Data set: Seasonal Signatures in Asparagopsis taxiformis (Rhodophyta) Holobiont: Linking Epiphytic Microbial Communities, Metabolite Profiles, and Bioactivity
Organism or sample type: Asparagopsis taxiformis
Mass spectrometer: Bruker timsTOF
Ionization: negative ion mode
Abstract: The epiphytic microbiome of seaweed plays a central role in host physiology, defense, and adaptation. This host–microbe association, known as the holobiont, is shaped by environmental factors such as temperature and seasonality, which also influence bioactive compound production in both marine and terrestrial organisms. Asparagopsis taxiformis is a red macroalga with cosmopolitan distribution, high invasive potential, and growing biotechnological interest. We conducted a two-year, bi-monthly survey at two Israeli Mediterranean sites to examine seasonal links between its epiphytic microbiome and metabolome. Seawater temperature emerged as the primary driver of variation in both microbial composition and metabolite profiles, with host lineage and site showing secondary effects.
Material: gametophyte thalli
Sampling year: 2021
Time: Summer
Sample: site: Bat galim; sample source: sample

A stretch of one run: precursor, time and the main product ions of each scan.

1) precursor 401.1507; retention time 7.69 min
mz_array <- c(282.0043, 294.9030)
intensity_array <- c(67, 100)

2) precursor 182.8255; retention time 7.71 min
mz_array <- c(182.8278)
intensity_array <- c(100)

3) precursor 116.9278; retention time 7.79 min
mz_array <- c(100.9250, 116.9270)
intensity_array <- c(79, 100)

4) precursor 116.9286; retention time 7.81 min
mz_array <- c(100.9254, 116.9271)
intensity_array <- c(100, 82)

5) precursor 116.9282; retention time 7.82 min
mz_array <- c(116.9298)
intensity_array <- c(100)

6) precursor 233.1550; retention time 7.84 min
mz_array <- c(211.0348, 233.1553)
intensity_array <- c(3, 100)

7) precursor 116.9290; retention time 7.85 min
mz_array <- c(100.9280, 116.9297)
intensity_array <- c(55, 100)

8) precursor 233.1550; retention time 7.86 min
mz_array <- c(233.1550)
intensity_array <- c(100)

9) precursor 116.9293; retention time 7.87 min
mz_array <- c(116.9284)
intensity_array <- c(100)

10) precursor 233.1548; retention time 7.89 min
mz_array <- c(217.1255, 233.1548)
intensity_array <- c(2, 100)

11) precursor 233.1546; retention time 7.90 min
mz_array <- c(163.6152, 233.1545)
intensity_array <- c(3, 100)

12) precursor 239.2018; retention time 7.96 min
mz_array <- c(221.0686, 239.2031)
intensity_array <- c(48, 100)

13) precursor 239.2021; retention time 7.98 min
mz_array <- c(221.0675, 239.2031)
intensity_array <- c(100, 73)

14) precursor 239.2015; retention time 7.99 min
mz_array <- c(221.0666, 239.2012)
intensity_array <- c(100, 77)

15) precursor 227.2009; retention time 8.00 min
mz_array <- c(162.9597, 227.2023)
intensity_array <- c(41, 100)

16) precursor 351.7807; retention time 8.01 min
mz_array <- c(188.9394, 277.3840, 351.7812)
intensity_array <- c(22, 11, 100)

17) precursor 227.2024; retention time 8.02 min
mz_array <- c(188.9382, 227.2013)
intensity_array <- c(100, 75)

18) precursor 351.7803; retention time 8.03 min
mz_array <- c(188.9393, 351.7797)
intensity_array <- c(22, 100)

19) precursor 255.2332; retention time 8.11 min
mz_array <- c(255.2330)
intensity_array <- c(100)

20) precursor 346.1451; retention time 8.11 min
mz_array <- c(346.1440)
intensity_array <- c(100)

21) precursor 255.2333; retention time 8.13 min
mz_array <- c(255.2330)
intensity_array <- c(100)

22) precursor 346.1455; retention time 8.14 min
mz_array <- c(331.1209, 332.1230, 346.1439)
intensity_array <- c(16, 10, 100)

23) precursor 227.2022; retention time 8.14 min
mz_array <- c(108.6316, 227.2019)
intensity_array <- c(3, 100)

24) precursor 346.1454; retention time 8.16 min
mz_array <- c(331.1195, 346.1446)
intensity_array <- c(10, 100)

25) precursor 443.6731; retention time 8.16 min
mz_array <- c(126.9049, 278.6281, 365.1638)
intensity_array <- c(84, 78, 100)

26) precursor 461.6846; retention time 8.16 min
mz_array <- c(172.8410, 174.8409, 281.8226, 363.7482)
intensity_array <- c(100, 57, 84, 84)

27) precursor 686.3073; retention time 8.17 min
mz_array <- c(126.9050, 218.8307)
intensity_array <- c(100, 39)

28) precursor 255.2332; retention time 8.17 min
mz_array <- c(255.2333)
intensity_array <- c(100)

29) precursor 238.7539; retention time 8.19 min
mz_array <- c(221.0636, 222.0634)
intensity_array <- c(100, 96)

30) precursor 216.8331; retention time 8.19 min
mz_array <- c(172.8434, 174.8396)
intensity_array <- c(100, 6)

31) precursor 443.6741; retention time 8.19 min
mz_array <- c(126.9052, 175.9150, 203.9123, 281.8235, 363.7508, 365.1571, 425.1326)
intensity_array <- c(44, 100, 58, 84, 44, 56, 52)

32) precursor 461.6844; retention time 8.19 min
mz_array <- c(126.9051, 172.8427, 174.8408, 363.7504)
intensity_array <- c(56, 100, 71, 53)

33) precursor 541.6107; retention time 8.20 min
mz_array <- c(158.8440, 170.8456, 189.9162, 214.8371, 216.8321, 218.8230, 281.8251, 283.8207, 297.8362, 301.8341, 355.2040, 361.7508, 363.7477, 441.6703, 441.6755, 443.6732, 445.6724)
intensity_array <- c(19, 44, 19, 58, 67, 28, 39, 20, 43, 20, 27, 65, 50, 39, 39, 100, 67)

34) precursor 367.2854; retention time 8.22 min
mz_array <- c(126.9045, 277.2876, 277.2910, 309.2833)
intensity_array <- c(37, 95, 100, 35)

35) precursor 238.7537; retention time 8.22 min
mz_array <- c(221.0645)
intensity_array <- c(100)

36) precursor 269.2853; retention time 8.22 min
mz_array <- c(188.9352, 267.2687)
intensity_array <- c(91, 100)

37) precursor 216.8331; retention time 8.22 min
mz_array <- c(172.8435)
intensity_array <- c(100)

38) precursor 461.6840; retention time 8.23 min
mz_array <- c(172.8425, 203.9104, 214.8350, 225.8340)
intensity_array <- c(100, 30, 34, 27)

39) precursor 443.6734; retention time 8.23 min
mz_array <- c(281.2023, 281.8249, 425.1304)
intensity_array <- c(100, 85, 100)

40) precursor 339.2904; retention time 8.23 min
mz_array <- c(267.2707)
intensity_array <- c(100)
